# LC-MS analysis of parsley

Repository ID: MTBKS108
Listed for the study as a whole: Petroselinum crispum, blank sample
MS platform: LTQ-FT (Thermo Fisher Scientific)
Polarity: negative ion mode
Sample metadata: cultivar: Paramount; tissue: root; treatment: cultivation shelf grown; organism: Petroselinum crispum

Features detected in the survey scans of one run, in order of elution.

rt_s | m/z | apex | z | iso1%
590 | 559.9103 | 1.1e5 | 2 | 34
594 | 586.9053 | 3.1e5 | - | -
594 | 730.8796 | 2.1e5 | - | -
594 | 702.8845 | 1.2e5 | 1 | 69
598 | 615.9011 | 2.2e5 | - | -
598 | 729.8816 | 1.6e5 | 2 | 61
598 | 558.9103 | 1.5e5 | 2 | 46
598 | 674.8886 | 1.3e5 | 1 | 49
598 | 672.8904 | 1.3e5 | 2 | 63
598 | 728.8820 | 1.3e5 | - | -
602 | 272.9589 | 1.2e6 | 1 | 25
602 | 386.9391 | 8.6e5 | - | -
602 | 500.9193 | 8.3e5 | - | -
602 | 502.9183 | 6.3e5 | 1 | 40
602 | 501.9207 | 5.5e5 | - | -
602 | 387.9404 | 4.0e5 | - | -
602 | 388.9369 | 3.8e5 | 1 | 32
602 | 616.8990 | 2.6e5 | 1 | 49
602 | 587.9067 | 2.6e5 | - | -
602 | 614.9001 | 2.3e5 | - | -
602 | 673.8906 | 1.6e5 | 2 | 48
602 | 473.9259 | 1.2e5 | - | -
602 | 560.9096 | 1.1e5 | 1 | 40
607 | 588.9038 | 3.4e5 | 1 | 50
607 | 472.9249 | 1.9e5 | - | -
607 | 516.8971 | 1.6e5 | 1 | 53
607 | 731.8804 | 1.6e5 | - | -
607 | 474.9229 | 1.3e5 | - | -
607 | 402.9169 | 1.1e5 | 1 | 23
657 | 316.8444 | 3.1e5 | - | -
657 | 542.6865 | 2.2e5 | - | -
657 | 490.7239 | 1.8e5 | - | -
657 | 626.6477 | 1.5e5 | - | -
657 | 400.8060 | 1.4e5 | - | -
657 | 180.9213 | 1.3e5 | - | -
661 | 264.8825 | 1.8e5 | - | -
664 | 638.6831 | 1.5e5 | - | -
664 | 470.7607 | 1.3e5 | - | -
664 | 622.7084 | 1.1e5 | - | -
664 | 386.8001 | 1.1e5 | - | -
667 | 448.8302 | 1.4e5 | - | -
671 | 296.8819 | 3.7e5 | - | -
671 | 380.8431 | 3.6e5 | - | -
671 | 632.7269 | 3.5e5 | - | -
671 | 464.8043 | 3.5e5 | - | -
671 | 548.7658 | 3.4e5 | - | -
671 | 716.6867 | 2.7e5 | - | -
671 | 700.7147 | 2.2e5 | - | -
671 | 800.6530 | 2.0e5 | - | -
671 | 616.7524 | 2.0e5 | - | -
671 | 634.7250 | 1.9e5 | - | -
671 | 550.7641 | 1.9e5 | - | -
671 | 718.6855 | 1.9e5 | - | -
671 | 532.7914 | 1.9e5 | - | -
671 | 565.0459 | 1.8e5 | - | -
671 | 784.6756 | 1.8e5 | - | -
671 | 802.6474 | 1.6e5 | - | -
671 | 884.6103 | 1.5e5 | - | -
671 | 466.8031 | 1.3e5 | - | -
671 | 364.8692 | 1.1e5 | - | -
674 | 212.9208 | 1.9e5 | - | -
680 | 516.7771 | 2.8e5 | - | -
680 | 600.7370 | 2.7e5 | - | -
680 | 348.8533 | 2.3e5 | - | -
680 | 432.8144 | 2.0e5 | - | -
680 | 684.6926 | 1.8e5 | - | -
680 | 722.6481 | 1.6e5 | - | -
680 | 974.5344 | 1.2e5 | - | -
683 | 806.6127 | 1.9e5 | - | -
683 | 724.6465 | 1.3e5 | - | -
683 | 808.6126 | 1.3e5 | - | -
690 | 225.0613 | 1.8e5 | - | -
699 | 355.0876 | 2.0e5 | - | -
699 | 245.0431 | 1.1e5 | - | -
703 | 517.1404 | 2.0e5 | - | -
706 | 243.0383 | 3.2e5 | - | -
706 | 235.0570 | 1.7e5 | - | -
714 | 291.1305 | 3.9e6 | 1 | 10
714 | 145.0617 | 3.2e5 | - | -
714 | 415.1564 | 2.3e5 | - | -
714 | 191.0671 | 1.2e5 | - | -
714 | 329.0863 | 1.1e5 | - | -
717 | 394.2302 | 7.6e5 | - | -
720 | 292.1149 | 2.6e5 | - | -
720 | 385.1457 | 1.7e5 | - | -
723 | 325.1249 | 8.4e5 | - | -
723 | 396.1986 | 3.8e5 | - | -
723 | 386.1303 | 1.4e5 | - | -
726 | 326.1090 | 5.3e5 | - | -
726 | 225.0614 | 1.8e5 | - | -
730 | 328.1246 | 4.9e6 | 1 | 12
730 | 377.1296 | 5.8e5 | 1 | 12
730 | 195.0508 | 2.9e5 | - | -
730 | 146.0457 | 2.6e5 | - | -
730 | 427.1216 | 1.2e5 | - | -
733 | 327.1405 | 2.5e6 | - | -
733 | 279.0480 | 6.2e5 | 1 | 5
733 | 537.1666 | 2.1e5 | - | -
733 | 488.1599 | 1.9e5 | - | -
733 | 217.0482 | 1.8e5 | - | -
733 | 461.1268 | 1.5e5 | - | -
733 | 517.1407 | 1.2e5 | - | -
736 | 271.0668 | 1.1e6 | 1 | 7
736 | 419.1397 | 4.2e5 | 1 | 14
736 | 409.1557 | 3.2e5 | - | -
739 | 227.0771 | 1.9e6 | 1 | 8
739 | 181.0716 | 8.1e5 | 1 | 6
739 | 489.1931 | 2.9e5 | - | -
739 | 490.1755 | 2.9e5 | 1 | 18
739 | 356.1198 | 1.3e5 | - | -
739 | 237.0614 | 1.1e5 | - | -
739 | 441.1013 | 1.1e5 | - | -
743 | 549.1662 | 1.7e6 | 1 | 20
743 | 649.2303 | 7.6e5 | - | -
743 | 347.1191 | 6.4e5 | 1 | 12
743 | 389.1300 | 4.7e5 | 1 | 14
743 | 343.1242 | 1.4e5 | - | -
743 | 433.1192 | 1.3e5 | - | -
743 | 387.1153 | 1.1e5 | - | -
746 | 650.2138 | 7.6e5 | 1 | 23
746 | 593.1568 | 6.1e5 | 1 | 26
746 | 601.1353 | 6.0e5 | 1 | 20
746 | 1053.3313 | 2.0e5 | - | -
746 | 699.2204 | 1.1e5 | - | -
749 | 244.0674 | 1.6e6 | - | -
749 | 741.2289 | 2.8e5 | - | -
749 | 679.2161 | 2.4e5 | 1 | 22
749 | 272.0622 | 1.6e5 | - | -
749 | 165.0403 | 1.3e5 | - | -
752 | 566.1568 | 1.1e7 | 1 | 20
752 | 1070.3241 | 1.7e6 | 1 | 42
752 | 669.2092 | 9.5e5 | 1 | 27
752 | 667.1081 | 6.1e5 | 1 | 22
752 | 242.0517 | 4.4e5 | - | -
752 | 1171.2766 | 2.5e5 | 1 | 39
752 | 908.2715 | 2.0e5 | - | -
752 | 1183.3916 | 1.2e5 | - | -
752 | 345.1038 | 1.1e5 | - | -
754 | 711.2237 | 1.1e5 | - | -
762 | 406.1201 | 5.0e5 | 1 | 13
762 | 339.0736 | 1.5e5 | - | -
765 | 1250.4135 | 1.2e5 | - | -
769 | 781.1987 | 3.4e5 | - | -
769 | 505.0561 | 2.9e5 | - | -
769 | 908.2707 | 1.6e5 | - | -
769 | 859.2761 | 1.3e5 | - | -
769 | 439.0793 | 1.2e5 | - | -
771 | 746.2195 | 8.2e6 | 1 | 28
771 | 1088.3376 | 7.3e5 | 1 | 36
771 | 616.2199 | 5.2e5 | 1 | 25
771 | 507.1562 | 4.6e5 | 1 | 17
771 | 609.1881 | 3.5e5 | 1 | 26
771 | 431.1038 | 3.1e5 | - | -
774 | 477.1462 | 3.3e5 | 1 | 16
779 | 404.1041 | 1.9e7 | 1 | 14
785 | 387.1140 | 6.0e6 | 1 | 14
785 | 1025.3408 | 4.2e5 | 1 | 44
787 | 729.2292 | 1.2e7 | 1 | 28
787 | 341.1087 | 1.3e6 | 1 | 13
789 | 683.2250 | 1.3e6 | 1 | 26
789 | 1071.3447 | 7.7e5 | 1 | 40
789 | 727.2153 | 1.2e5 | - | -
792 | 1367.4537 | 1.1e5 | - | -
795 | 207.0509 | 1.1e5 | - | -
798 | 1074.3293 | 1.4e5 | 1 | 44
801 | 549.1665 | 2.8e6 | 1 | 22
801 | 551.1819 | 2.7e6 | 1 | 22
801 | 891.2824 | 2.2e6 | 1 | 34
801 | 566.1572 | 1.4e6 | 1 | 21
801 | 908.2712 | 7.9e5 | 1 | 37
801 | 1053.3339 | 7.6e5 | 1 | 43
801 | 711.2184 | 2.9e5 | 1 | 27
801 | 845.2777 | 2.3e5 | 1 | 33
801 | 1233.3967 | 1.2e5 | - | -
801 | 1187.3972 | 1.1e5 | - | -
803 | 713.2350 | 9.4e5 | 1 | 27
803 | 1070.3251 | 4.4e5 | - | -
803 | 209.0666 | 2.9e5 | - | -
803 | 503.1613 | 2.0e5 | 1 | 20
803 | 593.1568 | 1.4e5 | - | -
803 | 1217.4037 | 1.3e5 | - | -
806 | 695.2242 | 1.3e6 | 1 | 28
806 | 1037.3419 | 3.2e5 | 1 | 41
806 | 401.1301 | 1.6e5 | - | -
806 | 943.2514 | 1.3e5 | - | -
806 | 601.1318 | 1.2e5 | - | -
808 | 533.1717 | 4.7e6 | 1 | 22
808 | 383.1190 | 5.2e5 | 1 | 18
808 | 191.0560 | 4.8e5 | 1 | 10
808 | 875.2884 | 4.5e5 | 1 | 38
811 | 415.1089 | 5.9e5 | 1 | 16
811 | 781.1974 | 2.8e5 | 1 | 27
811 | 605.1573 | 1.5e5 | - | -
814 | 447.1350 | 2.8e5 | 1 | 18
814 | 371.1194 | 1.2e5 | - | -
816 | 521.1719 | 1.1e6 | 1 | 21
816 | 439.0765 | 1.9e5 | - | -
816 | 179.0560 | 1.6e5 | - | -
816 | 403.1089 | 1.4e5 | - | -
819 | 487.1773 | 2.4e5 | - | -
